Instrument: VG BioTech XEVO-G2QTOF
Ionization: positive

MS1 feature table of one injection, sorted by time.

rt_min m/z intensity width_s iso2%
11.14 1243.568 4.8e2 2 -
11.14 377.324 5.8e2 3 -
11.14 624.288 6.0e2 2 -
11.14 616.405 5.8e2 1 -
11.14 415.274 5.3e2 1 -
11.14 653.256 4.7e2 1 -
11.15 637.256 5.9e2 1 -
11.15 1279.502 5.0e2 1 -
11.15 616.412 5.8e2 5 -
11.15 637.266 3.9e2 2 -
11.15 271.286 3.8e2 1 -
11.15 378.359 3.5e2 1 -
11.15 1279.477 7.9e2 1 -
11.15 624.267 6.8e2 2 -
11.15 283.277 5.3e2 1 -
11.15 570.460 3.7e2 1 -
11.15 231.102 4.3e2 3 -
11.15 653.264 3.8e2 1 -
11.15 363.246 3.5e2 1 -
11.15 636.260 3.4e2 2 -
11.16 466.408 6.4e2 2 -
11.16 129.072 5.5e2 0 -
11.16 235.152 4.8e2 1 -
11.16 1240.526 8.0e2 1 -
11.16 1279.498 6.0e2 1 -
11.16 801.459 4.8e2 2 -
11.17 149.931 8.5e2 11 -
11.17 669.292 5.3e2 1 -
11.17 401.186 4.2e2 1 -
11.17 205.098 6.9e2 1 -
11.17 801.449 3.4e2 4 -
11.17 235.148 5.9e2 3 -
11.17 101.071 5.3e2 1 -
11.18 260.172 6.7e2 2 -
11.18 172.134 3.7e2 0 -
11.18 407.311 7.4e2 1 -
11.18 669.278 4.9e2 1 -
11.18 641.288 4.3e2 2 -
11.18 283.229 4.1e2 2 -
11.18 570.461 3.7e2 2 -
11.19 284.293 4.3e2 2 -
11.19 408.303 3.6e2 2 -
11.19 190.958 9.3e2 15 -
11.19 459.306 4.4e2 1 -
11.19 407.255 4.3e2 1 -
11.19 642.301 3.6e2 1 -
11.19 371.102 7.3e2 1 -
11.19 378.257 5.4e2 1 -
11.19 616.400 4.6e2 1 -
11.19 163.111 4.0e2 0 -
11.19 378.271 4.0e2 1 -
11.20 383.223 5.4e2 1 -
11.20 503.332 3.7e2 3 -
11.20 435.290 3.4e2 4 -
11.20 575.112 3.6e2 1 -
11.21 287.164 6.2e2 2 -
11.21 383.218 6.0e2 1 -
11.21 408.298 4.2e2 2 -
11.21 260.177 5.0e2 2 -
11.21 641.269 3.6e2 1 -
11.21 283.288 3.4e2 1 -
11.21 203.109 3.4e2 1 -
11.22 466.416 3.7e2 1 -
11.22 378.263 5.2e2 1 -
11.22 315.194 6.4e2 1 -
11.22 163.108 4.0e2 1 -
11.22 181.123 1.0e3 2 -
11.22 407.256 5.5e2 2 -
11.22 171.149 4.4e2 3 -
11.22 313.275 5.6e2 0 -
11.22 632.237 3.8e2 1 -
11.23 637.264 5.5e2 1 -
11.23 381.253 3.8e2 1 -
11.23 289.177 3.5e2 1 -
11.23 661.410 8.9e2 2 -
11.23 661.423 4.5e2 1 -
11.23 337.212 4.0e2 2 -
11.23 631.237 7.4e2 2 -
11.23 400.208 6.3e2 1 -
11.23 383.218 4.9e2 1 -
11.23 313.280 3.7e2 1 -
11.24 616.416 4.5e2 1 -
11.24 662.417 3.8e2 1 -
11.24 129.071 3.9e2 1 -
11.24 102.128 6.2e2 11 -
11.24 205.103 3.5e2 1 -
11.25 383.222 4.1e2 1 -
11.25 622.283 3.8e2 2 -
11.25 362.246 6.3e2 1 -
11.26 85.076 4.0e2 1 -
11.26 620.259 5.8e2 2 -
11.26 337.218 5.3e2 1 -
11.26 188.957 9.0e2 3 -
11.26 503.325 3.5e2 1 -
11.27 240.270 3.4e2 1 -
11.27 592.252 3.5e2 1 -
11.27 279.088 8.8e2 1 -
11.27 101.071 4.6e2 1 -
11.28 693.454 3.7e2 1 -
11.28 621.287 3.6e2 1 -
